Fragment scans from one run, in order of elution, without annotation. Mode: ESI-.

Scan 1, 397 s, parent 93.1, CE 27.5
ProductMz = 92.0 92.9
Height = 43 999

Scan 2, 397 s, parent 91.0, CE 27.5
ProductMz = 59.0 70.9 88.8 90.9
Height = 39 76 52 999

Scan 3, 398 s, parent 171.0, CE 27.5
ProductMz = 71.0 85.0 109.0 112.9 124.9 127.1 143.2 151.9 153.2 154.0 171.1
Height = 12 40 27 16 63 302 16 30 249 55 999

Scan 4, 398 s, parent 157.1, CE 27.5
ProductMz = 73.1 85.1 94.9 96.1 98.0 100.9 111.1 112.2 113.0 114.9 116.9 127.2 129.0 136.7 137.8 139.0 157.1
Height = 5 13 13 12 8 12 30 12 89 9 14 12 22 11 21 42 999

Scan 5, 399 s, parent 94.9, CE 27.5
ProductMz = 93.9 94.9
Height = 53 999

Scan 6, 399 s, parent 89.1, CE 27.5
ProductMz = 88.1 89.0
Height = 123 999

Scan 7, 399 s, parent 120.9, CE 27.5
ProductMz = 77.0 93.0 121.0
Height = 29 15 999

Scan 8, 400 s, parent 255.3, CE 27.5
ProductMz = 211.1 233.0 235.8 236.9 237.7 242.0 245.8 247.1 255.1
Height = 72 95 92 999 33 62 84 55 264

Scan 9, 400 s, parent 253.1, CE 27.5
ProductMz = 191.2 209.1 229.9 231.0 234.1 234.9 236.1 242.8 243.7 247.1 252.9
Height = 53 48 32 61 287 999 100 52 59 80 203

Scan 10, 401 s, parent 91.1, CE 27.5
ProductMz = 58.9 70.9 89.0 90.9
Height = 66 60 54 999

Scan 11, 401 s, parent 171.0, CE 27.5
ProductMz = 75.0 82.9 113.1 125.0 126.5 127.1 128.2 129.3 141.2 142.2 143.1 152.3 153.0 156.1 160.8 162.8 171.1
Height = 13 20 8 72 100 261 19 26 15 11 26 144 189 8 13 17 999

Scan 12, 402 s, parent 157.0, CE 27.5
ProductMz = 100.9 111.1 111.9 113.0 116.9 127.1 128.1 128.8 137.1 137.8 139.0 157.1
Height = 8 18 10 107 7 15 8 9 5 14 72 999

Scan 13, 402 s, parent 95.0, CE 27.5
ProductMz = 93.9 94.9
Height = 35 999

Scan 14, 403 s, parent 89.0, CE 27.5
ProductMz = 88.9
Height = 999

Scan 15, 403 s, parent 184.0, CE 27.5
ProductMz = 69.0 70.8 88.9 94.2 96.0 97.1 101.1 102.0 113.1 126.1 137.1 138.9 139.9 141.1 146.9 153.0 155.0 165.0 165.8 168.1 175.0 184.0
Height = 39 41 389 34 46 126 98 60 119 43 80 999 147 120 94 47 103 360 74 75 42 51

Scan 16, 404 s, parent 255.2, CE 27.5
ProductMz = 193.1 196.5 209.0 210.2 210.9 212.0 232.7 233.5 236.0 237.0 238.1 242.5 246.0 247.0 255.1
Height = 42 70 35 30 57 36 80 44 151 999 93 57 44 93 239

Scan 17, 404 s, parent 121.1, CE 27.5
ProductMz = 76.8 93.0 103.1 120.9
Height = 61 15 5 999

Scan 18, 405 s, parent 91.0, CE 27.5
ProductMz = 59.1 71.0 89.0 91.0
Height = 62 69 54 999

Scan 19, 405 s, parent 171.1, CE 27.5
ProductMz = 73.1 85.2 86.0 98.0 99.1 101.0 109.1 111.0 115.4 125.1 126.3 127.1 127.8 138.7 140.5 143.2 152.0 153.1 154.0 171.2
Height = 17 11 16 11 17 25 18 17 12 70 45 227 13 29 21 29 38 276 24 999

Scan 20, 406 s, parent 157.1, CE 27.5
ProductMz = 101.0 111.2 113.0 114.1 121.0 139.1 157.1
Height = 21 21 96 16 8 44 999

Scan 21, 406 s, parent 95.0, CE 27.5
ProductMz = 94.9
Height = 999

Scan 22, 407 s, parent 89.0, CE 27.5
ProductMz = 87.9 88.9
Height = 68 999

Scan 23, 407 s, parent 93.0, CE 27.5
ProductMz = 92.3 92.9
Height = 86 999

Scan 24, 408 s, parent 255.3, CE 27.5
ProductMz = 195.6 210.8 232.3 234.0 236.3 237.0 237.9 242.0 245.3 246.0 246.9 255.3
Height = 68 147 57 162 96 999 204 154 80 134 155 493

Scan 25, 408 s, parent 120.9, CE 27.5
ProductMz = 76.9 120.9
Height = 16 999

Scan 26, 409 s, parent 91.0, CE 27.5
ProductMz = 59.0 70.9 88.9 91.0
Height = 60 75 51 999

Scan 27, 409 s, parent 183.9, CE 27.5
ProductMz = 57.4 58.1 69.1 73.0 89.0 92.1 97.1 100.8 110.8 112.8 121.1 125.2 128.9 139.1 140.0 141.2 147.1 155.1 164.9 166.0 175.1
Height = 46 40 179 46 584 64 72 74 34 69 87 168 38 999 50 190 67 142 698 101 53

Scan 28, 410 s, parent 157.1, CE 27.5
ProductMz = 59.1 87.0 95.0 100.9 111.1 113.0 126.2 127.1 129.0 130.0 138.0 139.1 140.3 141.1 157.0
Height = 6 12 13 15 17 77 6 7 26 13 20 60 15 5 999

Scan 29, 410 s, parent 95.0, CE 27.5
ProductMz = 94.2 95.0
Height = 208 999

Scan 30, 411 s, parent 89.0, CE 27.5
ProductMz = 87.9 88.9
Height = 79 999

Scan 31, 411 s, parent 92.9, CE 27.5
ProductMz = 92.9
Height = 999

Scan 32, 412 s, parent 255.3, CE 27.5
ProductMz = 199.1 210.5 211.2 223.2 234.0 236.0 236.9 238.0 245.1 245.9 246.9 255.1
Height = 45 86 66 96 119 123 999 136 89 56 272 245

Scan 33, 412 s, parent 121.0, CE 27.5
ProductMz = 76.9 120.9
Height = 58 999

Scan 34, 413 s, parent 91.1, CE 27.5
ProductMz = 59.0 71.0 89.0 90.9
Height = 34 69 40 999

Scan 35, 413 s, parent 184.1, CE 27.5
ProductMz = 68.8 73.1 89.0 97.1 101.0 108.9 123.0 125.0 139.0 140.1 141.1 153.1 154.3 156.3 165.0 184.3
Height = 51 35 549 91 87 266 48 98 999 212 265 48 72 71 472 44

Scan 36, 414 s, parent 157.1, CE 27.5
ProductMz = 70.8 93.9 101.0 111.0 112.1 113.0 128.1 137.9 139.0 157.1
Height = 12 18 14 12 8 68 6 6 49 999

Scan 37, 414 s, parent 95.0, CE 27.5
ProductMz = 93.9 95.0
Height = 61 999

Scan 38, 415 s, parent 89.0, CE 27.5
ProductMz = 87.9 88.9
Height = 47 999

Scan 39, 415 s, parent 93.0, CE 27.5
ProductMz = 92.1 93.0
Height = 68 999

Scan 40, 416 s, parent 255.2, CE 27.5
ProductMz = 140.1 170.1 196.9 211.0 212.0 232.9 235.9 236.9 238.1 239.1 245.3 246.0 246.9 255.3
Height = 47 44 31 187 55 72 126 999 80 32 44 115 174 168

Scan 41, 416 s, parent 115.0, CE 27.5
ProductMz = 70.9 115.0
Height = 13 999

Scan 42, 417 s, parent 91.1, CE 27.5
ProductMz = 59.0 70.8 89.0 91.0
Height = 70 87 44 999

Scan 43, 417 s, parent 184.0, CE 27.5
ProductMz = 57.0 88.9 101.0 108.9 112.1 112.8 121.0 139.0 151.0 154.0 155.1 157.1 165.0 166.0 167.0
Height = 105 336 241 79 45 136 37 999 67 45 99 30 740 191 156

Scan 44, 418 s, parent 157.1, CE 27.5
ProductMz = 98.9 102.0 111.0 112.9 114.0 114.8 117.1 128.1 138.2 139.1 157.0
Height = 5 8 17 59 10 17 9 14 16 84 999

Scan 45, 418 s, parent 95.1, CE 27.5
ProductMz = 94.0 95.0
Height = 129 999

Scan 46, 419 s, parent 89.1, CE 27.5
ProductMz = 71.0 88.9
Height = 5 999

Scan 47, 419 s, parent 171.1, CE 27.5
ProductMz = 84.8 87.1 99.0 100.0 100.9 102.9 106.7 108.0 112.9 125.1 126.1 127.0 128.1 128.9 141.9 143.1 150.0 152.0 153.1 162.1 171.0
Height = 29 17 13 9 12 9 10 9 40 9 42 253 30 25 29 16 31 19 204 14 999

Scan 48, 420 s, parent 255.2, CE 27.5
ProductMz = 183.3 193.1 194.5 210.9 224.4 232.9 234.0 237.0 238.0 245.7 246.6 255.2
Height = 81 33 68 185 42 50 77 999 100 513 466 345

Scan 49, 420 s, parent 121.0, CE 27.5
ProductMz = 77.0 93.1 101.0 121.0
Height = 58 14 22 999

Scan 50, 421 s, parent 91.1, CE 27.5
ProductMz = 59.0 71.0 89.0 90.9
Height = 82 90 29 999

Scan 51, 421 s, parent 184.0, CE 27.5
ProductMz = 57.0 68.6 72.7 89.1 96.9 101.0 109.1 111.0 113.2 119.3 122.0 125.0 136.9 139.0 140.0 140.9 150.9 153.1 155.0 156.0 164.9 165.9
Height = 75 60 51 519 79 122 94 42 86 52 83 37 44 999 83 91 34 91 187 74 465 91

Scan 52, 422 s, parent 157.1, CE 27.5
ProductMz = 95.0 96.0 100.9 111.1 111.8 113.1 114.0 115.1 117.2 127.9 128.8 138.2 139.0 140.1 157.1
Height = 5 6 11 25 16 69 11 9 10 18 8 17 24 25 999

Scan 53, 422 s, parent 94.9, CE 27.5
ProductMz = 94.0 95.0
Height = 93 999

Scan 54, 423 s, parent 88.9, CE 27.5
ProductMz = 88.9
Height = 999

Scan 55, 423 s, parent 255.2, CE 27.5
ProductMz = 111.0 155.2 193.0 196.5 211.1 226.9 236.0 236.9 238.0 240.9 245.2 246.7 255.0
Height = 35 44 62 34 35 112 259 999 103 51 113 299 303

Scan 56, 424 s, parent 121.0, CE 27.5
ProductMz = 77.0 92.5 101.1 120.9
Height = 31 12 7 999

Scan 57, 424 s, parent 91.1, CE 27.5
ProductMz = 58.9 71.0 89.0 90.9
Height = 66 96 69 999

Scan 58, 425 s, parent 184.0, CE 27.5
ProductMz = 56.9 68.8 78.7 89.1 92.9 96.2 97.1 101.2 109.0 111.1 123.1 124.8 139.0 139.9 141.1 153.5 154.1 156.3 164.9 166.1 167.2 174.8
Height = 53 84 83 359 69 37 48 142 38 49 77 133 999 101 277 213 31 44 486 217 70 42

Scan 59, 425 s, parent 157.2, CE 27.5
ProductMz = 75.0 101.1 111.3 112.1 113.0 114.1 138.9 157.0
Height = 6 27 20 14 43 6 85 999

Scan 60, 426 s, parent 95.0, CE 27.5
ProductMz = 94.1 94.9
Height = 87 999

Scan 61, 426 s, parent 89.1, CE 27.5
ProductMz = 87.9 88.9
Height = 89 999

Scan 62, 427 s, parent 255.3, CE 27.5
ProductMz = 167.9 210.0 211.0 213.0 223.8 235.2 235.9 236.9 237.9 245.6 246.5 255.2
Height = 35 59 170 44 60 70 63 999 165 36 126 429

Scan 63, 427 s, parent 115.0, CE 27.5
ProductMz = 71.0 96.9 115.0
Height = 13 8 999

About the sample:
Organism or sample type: Rattus norvegicus
Mass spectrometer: Thermo Q Exactive Orbitrap
Study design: Study of cerebral metabolite pools in rat brain after acute cocaine injection and after withdrawal following repeated cocaine, compared with controls.
Material: brain tissue
Method: negative mode, reversed phase C18-PFP
This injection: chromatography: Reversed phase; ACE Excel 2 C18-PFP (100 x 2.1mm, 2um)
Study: Cocaine administration and withdrawal
